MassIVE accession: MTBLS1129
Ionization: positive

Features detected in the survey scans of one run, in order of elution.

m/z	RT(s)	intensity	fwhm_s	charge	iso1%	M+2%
544.904	133	3.3e3	2	-	-	-
145.002	133	3.1e3	7	-	-	-
297.169	133	1.3e4	3	2	31	-
373.205	133	5.3e3	2	-	-	-
593.327	133	2.7e3	2	-	-	-
418.243	134	5.5e3	3	1	30	-
70.013	134	5.5e3	84	-	-	-
384.185	134	3.2e3	3	-	-	-
472.757	134	1.1e4	2	2	48	-
302.686	134	3.9e3	2	-	-	-
517.263	134	3.5e3	3	-	-	-
258.130	134	2.5e3	5	-	-	-
485.358	134	4.5e3	2	-	-	-
274.965	134	3.7e3	27	-	-	-
576.271	134	3.0e3	2	-	-	-
427.214	135	3.7e3	2	-	-	-
519.246	135	2.7e3	2	2	46	-
258.133	135	2.7e3	6	-	-	-
420.256	135	3.1e3	2	-	-	-
415.259	135	4.1e3	2	2	53	-
126.989	135	3.6e3	87	-	-	-
337.213	135	2.9e3	2	-	-	-
305.106	135	2.9e3	2	-	-	-
457.914	135	2.9e3	3	-	-	-
391.227	136	1.4e4	2	3	61	-
218.151	136	4.7e3	75	-	-	-
586.340	136	3.9e3	2	2	53	-
139.018	136	1.2e4	89	-	-	-
545.286	136	8.3e3	3	1	28	-
460.716	136	2.8e3	3	-	-	-
229.155	136	1.4e4	3	-	-	-
373.722	136	2.7e3	3	2	48	-
214.636	136	2.6e3	2	-	-	-
142.977	137	1.3e4	24	-	-	-
400.222	137	4.9e3	2	-	-	-
428.260	137	4.7e3	2	1	35	-
449.728	137	3.9e3	3	-	-	-
383.563	137	8.5e3	2	3	64	-
458.194	137	3.2e3	3	-	-	-
579.277	137	7.3e3	2	2	56	-
